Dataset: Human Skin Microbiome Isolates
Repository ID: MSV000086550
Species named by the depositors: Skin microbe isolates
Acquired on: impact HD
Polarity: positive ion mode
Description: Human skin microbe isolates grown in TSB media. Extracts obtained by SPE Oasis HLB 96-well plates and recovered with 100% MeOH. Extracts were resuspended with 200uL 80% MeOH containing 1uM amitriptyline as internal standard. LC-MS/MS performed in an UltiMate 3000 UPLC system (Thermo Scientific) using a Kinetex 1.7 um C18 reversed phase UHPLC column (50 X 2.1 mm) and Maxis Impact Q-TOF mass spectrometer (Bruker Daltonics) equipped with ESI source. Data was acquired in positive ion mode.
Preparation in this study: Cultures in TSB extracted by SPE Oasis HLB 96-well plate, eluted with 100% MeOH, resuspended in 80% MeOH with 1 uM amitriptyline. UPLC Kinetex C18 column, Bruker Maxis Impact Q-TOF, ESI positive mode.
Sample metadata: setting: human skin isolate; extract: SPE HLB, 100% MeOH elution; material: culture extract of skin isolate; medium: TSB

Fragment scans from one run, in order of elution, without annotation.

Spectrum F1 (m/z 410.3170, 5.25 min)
114.0626 <12%> 129.0746 <7%>
130.9767 <8%> 132.0759 <82%>
148.9870 <6%> 212.1303 <7%>
295.2538 <19%> 301.0793 <5%>
410.3166 <100%>

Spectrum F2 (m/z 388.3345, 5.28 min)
88.0435 <4%> 95.0544 <3%>
114.0622 <7%> 132.0757 <67%>
133.0787 <8%> 148.9933 <2%>
150.0877 <7%> 176.9871 <2%>
207.0105 <2%> 223.0462 <6%>
225.0258 <10%> 226.0261 <2%>
283.2498 <100%> 284.2539 <20%>
285.2581 <4%> 299.0471 <3%>
388.3311 <12%>

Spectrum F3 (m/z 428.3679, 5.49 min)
69.0327 <2%> 79.0235 <1%>
83.0528 <3%> 93.0384 <2%>
97.0707 <2%> 107.0570 <2%>
109.0738 <1%> 119.0570 <1%>
121.0734 <1%> 123.0891 <1%>
133.0748 <1%> 135.0950 <2%>
149.1050 <1%> 155.0599 <2%>
309.2669 <100%> 310.2709 <27%>
311.2754 <4%> 428.3670 <7%>

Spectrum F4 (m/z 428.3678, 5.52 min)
69.0336 <2%> 81.0377 <1%>
83.0540 <2%> 107.0554 <1%>
109.0710 <2%> 121.0725 <2%>
135.0908 <3%> 148.9855 <1%>
171.0521 <1%> 227.1839 <2%>
309.2667 <100%> 310.2702 <23%>
311.2750 <3%> 333.0588 <1%>
428.3696 <9%>

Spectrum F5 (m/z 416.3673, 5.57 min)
71.0493 <1%> 83.0538 <1%>
86.0630 <2%> 95.0539 <1%>
109.0731 <1%> 119.0567 <1%>
211.1228 <1%> 283.2488 <15%>
284.2545 <5%> 297.2667 <100%>
298.2709 <24%> 299.2742 <1%>
416.3661 <5%>

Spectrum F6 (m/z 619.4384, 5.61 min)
289.9307 <6%> 290.9144 <5%>
331.9443 <10%> 333.9374 <5%>
351.9495 <8%> 353.9465 <4%>
373.9563 <4%> 393.9632 <20%>
413.9712 <14%> 415.9655 <11%>
455.9821 <18%> 457.9795 <5%>
475.9894 <20%> 477.9843 <38%>
540.0030 <100%> 541.0073 <8%>
558.0142 <32%> 619.4377 <10%>

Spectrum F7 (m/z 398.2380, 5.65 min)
209.0594 <6%> 283.2479 <14%>
396.1636 <9%> 396.2195 <12%>
398.2376 <100%>

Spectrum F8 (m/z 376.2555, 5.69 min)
86.0273 <18%> 117.0414 <24%>
118.0438 <3%> 119.0576 <57%>
120.0608 <9%> 131.0593 <17%>
132.0634 <2%> 145.0761 <100%>
146.0795 <14%> 156.0676 <3%>
157.0779 <7%> 159.0934 <42%>
160.0968 <7%> 171.0950 <5%>
185.1117 <9%> 186.1132 <3%>
249.1458 <3%> 376.2559 <9%>

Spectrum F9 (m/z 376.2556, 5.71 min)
84.0111 <3%> 86.0276 <26%>
91.0228 <8%> 117.0412 <33%>
118.0454 <4%> 119.0577 <96%>
120.0609 <6%> 129.0751 <3%>
131.0593 <14%> 143.0603 <3%>
145.0765 <100%> 146.0811 <16%>
157.0768 <6%> 159.0930 <41%>
160.0961 <13%> 185.1117 <4%>
343.1647 <3%> 376.2555 <8%>

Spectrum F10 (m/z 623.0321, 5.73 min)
269.9236 <6%> 287.9342 <6%>
289.9303 <8%> 290.9129 <5%>
331.9439 <15%> 351.9506 <10%>
353.9452 <5%> 393.9631 <25%>
413.9693 <17%> 415.9657 <16%>
455.9816 <21%> 457.9791 <7%>
475.9893 <24%> 477.9844 <39%>
540.0033 <100%> 541.0053 <8%>
558.0145 <36%> 623.0310 <80%>

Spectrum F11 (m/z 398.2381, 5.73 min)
114.0642 <3%> 283.2453 <5%>
311.2828 <3%> 398.2370 <100%>

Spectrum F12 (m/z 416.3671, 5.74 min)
70.0316 <3%> 85.0691 <2%>
88.0446 <4%> 114.0628 <10%>
119.0574 <2%> 132.0756 <80%>
133.0794 <9%> 150.0886 <9%>
251.0332 <4%> 283.1010 <1%>
283.2480 <6%> 284.2555 <1%>
297.2705 <3%> 311.2823 <100%>
312.2862 <26%> 313.2912 <2%>
363.1635 <1%> 416.3666 <21%>

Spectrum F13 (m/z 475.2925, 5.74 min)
147.0894 <2%> 174.9942 <2%>
251.0310 <100%> 252.0350 <14%>
253.0376 <1%> 269.0405 <2%>
306.1119 <1%> 307.0974 <79%>
308.1005 <17%> 309.1010 <1%>
325.1106 <3%> 363.1622 <58%>
364.1653 <17%> 365.1671 <3%>
391.2450 <1%> 419.2284 <3%>
473.3414 <2%> 475.2968 <1%>

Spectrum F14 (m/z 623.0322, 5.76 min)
269.9229 <5%> 289.9323 <8%>
290.9168 <5%> 331.9433 <14%>
351.9503 <9%> 353.9478 <5%>
373.9550 <5%> 393.9620 <25%>
413.9697 <14%> 415.9656 <16%>
455.9828 <20%> 457.9766 <6%>
475.9893 <23%> 477.9863 <39%>
540.0040 <100%> 541.0060 <9%>
558.0156 <33%> 623.0311 <77%>

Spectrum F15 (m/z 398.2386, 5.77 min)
283.2459 <43%> 398.2391 <100%>

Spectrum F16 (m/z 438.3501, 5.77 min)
70.0291 <10%> 105.0406 <5%>
107.0579 <5%> 132.0754 <88%>
183.1270 <19%> 211.1261 <10%>
229.1409 <20%> 309.2665 <6%>
326.1991 <13%> 438.3499 <100%>

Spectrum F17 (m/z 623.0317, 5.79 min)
269.9231 <6%> 287.9345 <5%>
289.9292 <7%> 290.9155 <6%>
331.9432 <14%> 351.9504 <10%>
353.9472 <6%> 393.9633 <24%>
413.9702 <16%> 415.9658 <12%>
455.9827 <20%> 457.9794 <6%>
475.9888 <25%> 477.9843 <34%>
540.0039 <100%> 541.0063 <9%>
558.0152 <36%> 623.0302 <86%>

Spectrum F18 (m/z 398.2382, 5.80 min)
171.0980 <8%> 283.2494 <27%>
297.2668 <10%> 298.2698 <14%>
398.2373 <100%>

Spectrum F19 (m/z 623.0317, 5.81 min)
125.9640 <5%> 269.9225 <5%>
289.9317 <7%> 290.9137 <4%>
331.9436 <10%> 333.9402 <4%>
351.9502 <8%> 393.9641 <21%>
413.9697 <14%> 415.9667 <12%>
455.9828 <18%> 457.9774 <5%>
475.9893 <21%> 477.9850 <37%>
540.0033 <100%> 541.0068 <8%>
558.0148 <33%> 623.0314 <87%>

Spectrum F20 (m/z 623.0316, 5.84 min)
125.9640 <5%> 289.9309 <8%>
329.9480 <5%> 331.9438 <11%>
351.9511 <9%> 353.9472 <5%>
393.9638 <23%> 395.9594 <5%>
413.9692 <13%> 415.9667 <13%>
455.9813 <20%> 457.9803 <5%>
475.9884 <24%> 477.9848 <37%>
540.0037 <100%> 541.0059 <10%>
558.0152 <35%> 623.0317 <82%>

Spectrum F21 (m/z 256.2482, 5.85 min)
88.0443 <20%> 102.0603 <7%>
130.9758 <4%> 144.1115 <3%>
256.2481 <100%>

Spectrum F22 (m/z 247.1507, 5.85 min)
98.0287 <6%> 107.0326 <9%>
120.0541 <27%> 121.0571 <5%>
124.0596 <100%> 125.0618 <9%>
148.0597 <23%> 154.0498 <18%>
165.0931 <8%> 172.0899 <9%>

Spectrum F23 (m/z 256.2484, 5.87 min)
83.0551 <4%> 88.0448 <13%>
100.0457 <5%> 102.0622 <15%>
116.0792 <5%> 186.1635 <5%>
256.2483 <100%>

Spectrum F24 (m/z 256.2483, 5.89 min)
74.0264 <5%> 88.0431 <11%>
102.0603 <10%> 105.0413 <4%>
110.0408 <4%> 130.0953 <5%>
131.0587 <4%> 158.1371 <4%>
256.2485 <100%>

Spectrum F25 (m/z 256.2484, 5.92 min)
88.0425 <18%> 102.0630 <18%>
116.0788 <6%> 256.2477 <100%>

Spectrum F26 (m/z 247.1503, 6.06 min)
83.0280 <5%> 98.0286 <7%>
120.0537 <8%> 124.0592 <100%>
125.0627 <14%> 148.0617 <23%>
153.0399 <6%> 154.0478 <19%>
165.0942 <10%>

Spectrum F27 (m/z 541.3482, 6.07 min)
95.0540 <6%> 98.9531 <5%>
154.9863 <20%> 172.9979 <9%>
256.2498 <18%> 257.2506 <6%>
283.2495 <14%> 284.2817 <14%>
309.1601 <6%> 311.2839 <22%>
313.2950 <9%> 339.3131 <8%>
369.3274 <100%> 370.3284 <43%>
371.3351 <8%> 441.2104 <5%>
497.2705 <9%> 498.2800 <5%>

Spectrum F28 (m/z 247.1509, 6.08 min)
98.0280 <5%> 103.0242 <5%>
107.0318 <9%> 120.0530 <20%>
124.0604 <100%> 125.0634 <5%>
148.0615 <40%> 153.0418 <4%>
154.0488 <10%> 165.0921 <12%>
172.0902 <5%>

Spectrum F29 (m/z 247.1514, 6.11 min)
91.0217 <4%> 98.0300 <10%>
103.0238 <7%> 120.0530 <29%>
124.0593 <100%> 125.0638 <6%>
148.0630 <28%> 154.0486 <17%>

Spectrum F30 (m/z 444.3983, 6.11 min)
84.0469 <2%> 111.0865 <2%>
197.0595 <2%> 311.2839 <100%>
312.2859 <23%> 313.2880 <3%>
325.3009 <11%> 326.2994 <3%>
444.3970 <12%>

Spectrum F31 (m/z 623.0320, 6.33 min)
287.9347 <5%> 289.9298 <9%>
331.9445 <12%> 333.9395 <5%>
351.9500 <8%> 353.9476 <7%>
373.9555 <5%> 393.9632 <24%>
413.9702 <15%> 415.9672 <14%>
455.9835 <19%> 457.9773 <6%>
475.9904 <21%> 477.9856 <37%>
540.0037 <100%> 541.0060 <9%>
558.0157 <32%> 623.0313 <86%>

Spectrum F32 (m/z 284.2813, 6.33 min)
88.0432 <12%> 95.0549 <6%>
102.0612 <14%> 114.0624 <5%>
135.0900 <6%> 284.2817 <100%>

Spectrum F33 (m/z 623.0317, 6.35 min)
125.9642 <5%> 269.9225 <5%>
287.9361 <6%> 289.9308 <9%>
290.9153 <5%> 331.9430 <13%>
351.9492 <9%> 393.9623 <27%>
413.9704 <14%> 415.9655 <13%>
455.9836 <19%> 457.9801 <6%>
475.9886 <24%> 477.9847 <40%>
540.0041 <100%> 541.0074 <8%>
558.0140 <31%> 623.0317 <78%>

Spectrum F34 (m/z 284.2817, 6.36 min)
88.0430 <10%> 95.0547 <6%>
102.0607 <9%> 114.0618 <5%>
130.0954 <5%> 135.0914 <7%>
158.1320 <4%> 284.2804 <100%>

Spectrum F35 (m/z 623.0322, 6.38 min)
269.9227 <5%> 287.9334 <5%>
289.9294 <7%> 291.9258 <5%>
331.9447 <14%> 333.9384 <5%>
351.9509 <10%> 393.9621 <23%>
413.9707 <15%> 415.9646 <15%>
455.9807 <19%> 457.9795 <7%>
475.9898 <21%> 477.9845 <40%>
540.0040 <100%> 541.0070 <9%>
558.0143 <34%> 623.0322 <74%>

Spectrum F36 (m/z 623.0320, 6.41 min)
269.9226 <5%> 289.9304 <7%>
291.9247 <6%> 331.9440 <12%>
351.9494 <9%> 373.9568 <5%>
393.9632 <23%> 395.9579 <5%>
413.9687 <11%> 415.9658 <12%>
455.9818 <21%> 457.9777 <7%>
475.9887 <23%> 477.9851 <38%>
540.0029 <100%> 541.0071 <9%>
558.0145 <31%> 623.0317 <74%>

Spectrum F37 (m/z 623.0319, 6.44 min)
269.9232 <5%> 289.9291 <7%>
290.9148 <5%> 329.9481 <5%>
331.9442 <14%> 333.9391 <5%>
351.9506 <11%> 393.9637 <21%>
413.9699 <15%> 415.9662 <15%>
455.9822 <20%> 457.9789 <6%>
475.9899 <25%> 477.9852 <36%>
540.0044 <100%> 541.0067 <8%>
558.0147 <31%> 623.0319 <75%>

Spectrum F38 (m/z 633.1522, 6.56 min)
123.0142 <2%> 184.8679 <3%>
355.0646 <4%> 357.0628 <4%>
631.4676 <3%> 633.1495 <100%>

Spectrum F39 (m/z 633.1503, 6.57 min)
195.0787 <3%> 225.0295 <2%>
284.8049 <2%> 285.9971 <2%>
301.0486 <4%> 311.2849 <3%>
329.2326 <3%> 356.0597 <3%>
358.0563 <3%> 630.5039 <2%>
631.3415 <2%> 631.4367 <3%>
633.1498 <100%>

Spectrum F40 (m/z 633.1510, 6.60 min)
181.0614 <4%> 197.0591 <5%>
211.1247 <5%> 309.1159 <4%>
329.2312 <9%> 357.0583 <5%>
631.4481 <8%> 633.1503 <100%>

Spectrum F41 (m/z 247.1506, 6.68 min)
83.0286 <5%> 98.0300 <3%>
107.0319 <9%> 120.0528 <10%>
124.0598 <100%> 125.0623 <7%>
148.0627 <36%> 154.0484 <3%>
165.0914 <10%>

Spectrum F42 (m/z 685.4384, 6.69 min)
283.2498 <2%> 297.2691 <4%>
311.2839 <6%> 437.1888 <3%>
519.2564 <2%> 682.6248 <3%>
683.6228 <4%> 685.4368 <100%>

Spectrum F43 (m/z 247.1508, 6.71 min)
83.0268 <4%> 98.0313 <6%>
107.0303 <10%> 120.0523 <12%>
124.0593 <100%> 125.0592 <4%>
148.0626 <21%> 149.0646 <5%>
154.0502 <4%> 165.0913 <11%>
189.0929 <3%>

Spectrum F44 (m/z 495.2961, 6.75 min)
181.0634 <2%> 184.8700 <3%>
193.0266 <2%> 211.0781 <2%>
212.2178 <2%> 237.0932 <2%>
439.2245 <2%> 441.2032 <3%>
492.3429 <2%> 493.2103 <3%>
493.2692 <2%> 495.2951 <100%>

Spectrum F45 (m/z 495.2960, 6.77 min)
90.9441 <4%> 123.0113 <2%>
184.8666 <3%> 235.1121 <2%>
441.1994 <2%> 493.2021 <3%>
493.2313 <6%> 495.2952 <100%>

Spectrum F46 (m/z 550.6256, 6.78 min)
183.1274 <3%> 184.8687 <3%>
205.1054 <3%> 211.1275 <11%>
229.1364 <12%> 244.1109 <3%>
298.3348 <9%> 307.1034 <3%>
547.4090 <4%> 550.6271 <100%>

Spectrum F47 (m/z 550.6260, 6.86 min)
184.8679 <3%> 209.0614 <2%>
211.1261 <4%> 229.1392 <8%>
230.1392 <2%> 235.1129 <2%>
237.0922 <3%> 244.1131 <4%>
247.1107 <2%> 298.3347 <6%>
299.3342 <2%> 367.1612 <2%>
495.2621 <2%> 511.2997 <3%>
547.3651 <5%> 548.3913 <3%>
550.6270 <100%>

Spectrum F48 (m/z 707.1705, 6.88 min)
167.0376 <2%> 223.0426 <3%>
311.2797 <3%> 361.0226 <2%>
495.2580 <5%> 551.3302 <5%>
607.3885 <4%> 663.4528 <3%>
704.5376 <2%> 705.3732 <2%>
705.4885 <4%> 705.5833 <2%>
707.1690 <100%>

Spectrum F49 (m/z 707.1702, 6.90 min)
172.9534 <1%> 184.8685 <3%>
209.0591 <1%> 224.0514 <2%>
284.8010 <2%> 284.9939 <2%>
321.1617 <1%> 355.0635 <1%>
356.0675 <2%> 357.0609 <2%>
361.0138 <2%> 495.2592 <3%>
551.3281 <2%> 704.5042 <1%>
705.3696 <2%> 705.4412 <1%>
705.4977 <2%> 707.1697 <100%>

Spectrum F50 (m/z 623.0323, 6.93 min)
289.9308 <6%> 290.9140 <6%>
331.9436 <13%> 333.9374 <5%>
351.9517 <8%> 353.9460 <6%>
393.9624 <28%> 413.9708 <16%>
415.9654 <15%> 455.9833 <22%>
457.9758 <7%> 475.9887 <24%>
477.9846 <36%> 478.9831 <5%>
540.0038 <100%> 541.0045 <9%>
558.0146 <31%> 623.0315 <79%>

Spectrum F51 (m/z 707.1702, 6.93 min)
123.0150 <3%> 209.0568 <2%>
223.0412 <2%> 301.0397 <3%>
311.2814 <3%> 325.1493 <2%>
355.0670 <2%> 356.0568 <2%>
357.0658 <3%> 495.2611 <4%>
551.3196 <4%> 552.3214 <2%>
607.4012 <2%> 608.3895 <2%>
705.3285 <2%> 705.3857 <2%>
705.5109 <2%> 707.1710 <100%>

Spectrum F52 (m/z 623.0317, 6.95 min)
269.9225 <7%> 274.9175 <5%>
289.9292 <8%> 290.9142 <6%>
291.9239 <5%> 331.9433 <12%>
351.9500 <10%> 393.9624 <24%>
413.9714 <17%> 415.9663 <14%>
455.9822 <18%> 457.9776 <6%>
475.9890 <23%> 477.9850 <37%>
540.0042 <100%> 541.0067 <11%>
558.0151 <32%> 623.0312 <79%>

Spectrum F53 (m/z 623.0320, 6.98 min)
269.9228 <7%> 289.9295 <8%>
290.9172 <6%> 329.9488 <6%>
331.9434 <15%> 351.9508 <11%>
393.9618 <30%> 395.9597 <6%>
413.9698 <16%> 415.9656 <14%>
455.9832 <21%> 457.9786 <8%>
475.9884 <26%> 477.9836 <42%>
540.0042 <100%> 541.0076 <11%>
558.0142 <30%> 623.0316 <87%>

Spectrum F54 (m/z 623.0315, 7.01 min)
289.9303 <8%> 331.9437 <15%>
333.9384 <6%> 351.9491 <10%>
353.9448 <5%> 373.9574 <8%>
393.9633 <28%> 413.9696 <15%>
415.9648 <14%> 455.9819 <19%>
457.9794 <6%> 475.9894 <26%>
477.9854 <40%> 478.9815 <6%>
540.0035 <100%> 541.0084 <8%>
558.0154 <32%> 623.0312 <89%>

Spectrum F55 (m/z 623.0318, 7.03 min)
125.9648 <6%> 289.9297 <9%>
329.9464 <5%> 331.9431 <14%>
349.9545 <5%> 351.9525 <7%>
353.9459 <5%> 393.9639 <24%>
413.9695 <18%> 415.9655 <13%>
455.9838 <20%> 457.9803 <7%>
475.9898 <22%> 477.9853 <38%>
540.0047 <100%> 541.0101 <8%>
558.0155 <33%> 623.0325 <77%>

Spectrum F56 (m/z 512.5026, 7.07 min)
104.9624 <4%> 181.0629 <8%>
184.8671 <11%> 228.2126 <6%>
256.2483 <100%> 257.2517 <11%>
274.2607 <9%> 283.2502 <99%>
284.2531 <13%> 311.2864 <11%>
509.2499 <9%> 510.5084 <6%>
512.5018 <53%>

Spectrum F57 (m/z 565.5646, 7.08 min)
184.8663 <4%> 267.2530 <8%>
281.2846 <12%> 282.2653 <100%>
283.2693 <22%> 284.2827 <9%>
298.3364 <4%> 299.2923 <18%>
309.3131 <10%> 310.2989 <96%>
311.3019 <26%> 312.3107 <8%>
327.3281 <20%> 328.3308 <4%>
509.2459 <4%> 563.3032 <4%>
563.3829 <7%> 565.5684 <6%>

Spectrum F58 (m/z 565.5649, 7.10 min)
237.0975 <4%> 267.2532 <5%>
281.2843 <18%> 282.2663 <100%>
283.2681 <22%> 284.2795 <14%>
299.2941 <24%> 300.3002 <8%>
309.3154 <18%> 310.2989 <94%>
311.3011 <20%> 312.3120 <5%>
323.1368 <4%> 327.3262 <16%>
328.3322 <5%> 562.3133 <4%>
563.3726 <7%> 565.5599 <7%>

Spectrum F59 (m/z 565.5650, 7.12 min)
226.9340 <3%> 237.0909 <4%>
267.2556 <3%> 281.2842 <17%>
282.2658 <92%> 283.2681 <20%>
284.2832 <11%> 285.2845 <3%>
299.2947 <17%> 300.2967 <5%>
309.2795 <3%> 309.3136 <14%>
310.2998 <100%> 311.3014 <26%>
312.3108 <4%> 327.3247 <18%>
328.3250 <4%> 563.3685 <4%>

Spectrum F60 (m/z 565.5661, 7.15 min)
197.0629 <2%> 214.9477 <2%>
237.0947 <2%> 267.2529 <3%>
281.2823 <13%> 282.2657 <100%>
283.2707 <22%> 284.2769 <9%>
299.2931 <13%> 300.2982 <5%>
309.3138 <19%> 310.2997 <88%>
311.3018 <20%> 312.3097 <6%>
327.3264 <14%> 328.3283 <3%>
537.9023 <2%> 563.3921 <4%>

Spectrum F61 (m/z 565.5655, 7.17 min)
184.8658 <6%> 267.2537 <4%>
281.2802 <17%> 282.2668 <100%>
283.2693 <24%> 284.2787 <12%>
299.2919 <10%> 300.2957 <3%>
309.3168 <16%> 310.2982 <90%>
311.3021 <25%> 312.3108 <5%>
313.3167 <3%> 327.3270 <19%>
562.4080 <3%> 563.3055 <2%>
563.4043 <4%> 565.5664 <5%>

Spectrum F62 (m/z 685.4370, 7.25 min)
311.2820 <1%> 685.4368 <100%>

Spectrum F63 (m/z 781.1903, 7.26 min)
116.1148 <7%> 122.0706 <2%>
189.0272 <2%> 193.0683 <2%>
226.9322 <3%> 299.0475 <3%>
301.0457 <2%> 355.0606 <2%>
356.0567 <2%> 357.0587 <3%>
361.0212 <2%> 372.0966 <2%>
430.0837 <2%> 437.2011 <2%>
777.5840 <2%> 778.6043 <3%>
779.3997 <2%> 781.1910 <100%>

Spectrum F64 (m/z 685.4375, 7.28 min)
685.4377 <100%>

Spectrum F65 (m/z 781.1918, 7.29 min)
116.1142 <8%> 226.9332 <3%>
355.0627 <4%> 356.0606 <4%>
357.0610 <4%> 359.0273 <2%>
381.1780 <2%> 523.4695 <3%>
551.3257 <3%> 607.3995 <3%>
663.4526 <2%> 777.5731 <5%>
778.5634 <3%> 779.4085 <4%>
781.1924 <100%>

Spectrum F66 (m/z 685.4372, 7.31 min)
311.2842 <1%> 685.4376 <100%>

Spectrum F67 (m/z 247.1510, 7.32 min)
83.0276 <4%> 98.0293 <3%>
107.0310 <9%> 120.0521 <4%>
124.0596 <100%> 125.0619 <5%>
148.0625 <29%> 149.0664 <2%>
165.0905 <12%> 166.0931 <2%>

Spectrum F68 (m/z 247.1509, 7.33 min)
83.0276 <4%> 107.0312 <9%>
120.0527 <2%> 124.0597 <100%>
125.0640 <4%> 148.0630 <27%>
149.0657 <2%> 165.0920 <13%>
230.1368 <2%>

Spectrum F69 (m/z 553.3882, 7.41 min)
123.0165 <2%> 158.9420 <2%>
179.0491 <2%> 229.1351 <2%>
244.1127 <2%> 253.1280 <2%>
267.1040 <2%> 295.1389 <1%>
298.3350 <7%> 313.1687 <16%>
314.1691 <3%> 315.1725 <2%>
550.2673 <2%> 550.6259 <100%>
551.2742 <3%> 551.3459 <4%>
551.6310 <48%> 553.3855 <5%>

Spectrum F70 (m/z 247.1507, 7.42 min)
65.9988 <3%> 83.0281 <4%>
107.0308 <7%> 120.0520 <2%>
124.0595 <100%> 125.0640 <4%>
148.0623 <23%> 149.0676 <3%>
165.0895 <10%>

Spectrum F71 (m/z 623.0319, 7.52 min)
289.9301 <10%> 290.9146 <6%>
331.9404 <10%> 351.9520 <7%>
353.9453 <6%> 373.9586 <6%>
393.9677 <22%> 395.9603 <7%>
413.9688 <17%> 415.9645 <16%>
455.9822 <21%> 475.9872 <21%>
477.9840 <38%> 540.0042 <100%>
541.0035 <9%> 558.0140 <34%>
621.4116 <6%> 623.0314 <85%>

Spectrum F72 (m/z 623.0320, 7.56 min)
125.9637 <10%> 309.9406 <6%>
311.9348 <8%> 331.9439 <13%>
349.9527 <8%> 351.9503 <9%>
373.9539 <6%> 393.9632 <25%>
413.9733 <11%> 415.9652 <13%>
455.9839 <16%> 457.9786 <6%>
475.9890 <26%> 477.9858 <40%>
540.0037 <100%> 541.0099 <9%>
558.0121 <32%> 623.0286 <84%>

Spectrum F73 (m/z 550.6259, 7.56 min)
123.0147 <2%> 177.0309 <2%>
184.8678 <2%> 223.0777 <3%>
226.9371 <2%> 229.1362 <2%>
298.3351 <4%> 313.1684 <2%>
349.1890 <3%> 403.1688 <1%>
403.2807 <1%> 547.3556 <3%>
550.6262 <100%>

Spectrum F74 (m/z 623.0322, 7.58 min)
247.9166 <6%> 269.9219 <6%>
287.9336 <7%> 289.9333 <9%>
331.9423 <17%> 351.9544 <9%>
393.9610 <19%> 395.9617 <6%>
413.9709 <14%> 415.9681 <14%>
455.9835 <12%> 475.9885 <29%>
477.9850 <43%> 540.0031 <100%>
541.0007 <10%> 558.0151 <37%>
621.4093 <6%> 623.0328 <81%>
